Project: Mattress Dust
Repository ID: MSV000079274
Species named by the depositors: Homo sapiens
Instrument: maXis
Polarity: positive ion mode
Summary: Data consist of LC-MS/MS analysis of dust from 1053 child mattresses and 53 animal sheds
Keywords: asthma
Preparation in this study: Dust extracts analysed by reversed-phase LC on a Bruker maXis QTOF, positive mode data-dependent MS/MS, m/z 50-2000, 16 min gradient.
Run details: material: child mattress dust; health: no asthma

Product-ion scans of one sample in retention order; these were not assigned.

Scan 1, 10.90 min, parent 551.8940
[
> 144.077 [100%]
> 133.087 [80%]
> 177.112 [45%]
]

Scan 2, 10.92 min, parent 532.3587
[
> 532.359 [100%]
> 144.077 [4%]
> 133.087 [3%]
> 177.113 [3%]
]

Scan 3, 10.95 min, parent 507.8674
[
> 437.233 [100%]
> 133.086 [68%]
> 144.077 [58%]
]

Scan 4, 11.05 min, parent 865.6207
[
> 865.621 [100%]
]

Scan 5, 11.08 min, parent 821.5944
[
> 821.595 [100%]
]

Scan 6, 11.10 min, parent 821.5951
[
> 821.594 [100%]
]

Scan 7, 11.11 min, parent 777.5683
[
> 777.568 [100%]
> 775.533 [2%]
> 693.996 [2%]
> 184.073 [2%]
]

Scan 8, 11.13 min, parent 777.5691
[
> 777.571 [100%]
> 775.511 [2%]
]

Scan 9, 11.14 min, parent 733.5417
[
> 733.542 [100%]
> 731.527 [5%]
]

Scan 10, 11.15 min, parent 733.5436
[
> 733.543 [100%]
> 731.516 [2%]
]

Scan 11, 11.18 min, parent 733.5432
[
> 733.543 [100%]
]

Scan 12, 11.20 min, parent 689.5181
[
> 689.517 [100%]
> 687.497 [5%]
]

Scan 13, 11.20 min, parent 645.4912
[
> 645.492 [100%]
> 645.969 [1%]
]

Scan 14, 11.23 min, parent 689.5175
[
> 689.517 [100%]
]

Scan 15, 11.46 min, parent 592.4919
[
> 592.491 [100%]
> 589.434 [6%]
> 590.443 [5%]
]

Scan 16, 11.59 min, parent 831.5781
[
> 831.581 [100%]
]

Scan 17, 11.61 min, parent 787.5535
[
> 787.556 [100%]
]

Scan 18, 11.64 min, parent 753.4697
[
> 753.470 [100%]
> 751.454 [3%]
]

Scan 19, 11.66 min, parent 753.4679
[
> 753.468 [100%]
> 751.451 [38%]
]

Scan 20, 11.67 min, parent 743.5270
[
> 743.525 [100%]
> 311.294 [5%]
]

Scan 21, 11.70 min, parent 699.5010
[
> 699.499 [100%]
> 103.076 [5%]
]

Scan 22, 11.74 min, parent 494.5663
[
> 494.566 [100%]
> 270.316 [5%]
]

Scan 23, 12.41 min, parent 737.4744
[
> 737.474 [100%]
> 735.513 [1%]
]

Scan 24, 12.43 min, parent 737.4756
[
> 737.474 [100%]
> 227.201 [2%]
]

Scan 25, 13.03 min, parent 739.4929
[
> 739.489 [100%]
> 737.557 [5%]
]

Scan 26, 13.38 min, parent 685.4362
[
> 685.435 [100%]
> 283.265 [4%]
]

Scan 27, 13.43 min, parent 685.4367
[
> 685.437 [100%]
> 311.295 [2%]
]

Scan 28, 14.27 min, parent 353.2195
[
> 230.141 [100%]
> 148.087 [70%]
> 231.143 [15%]
> 124.088 [13%]
> 149.090 [7%]
> 189.118 [7%]
> 254.142 [5%]
]
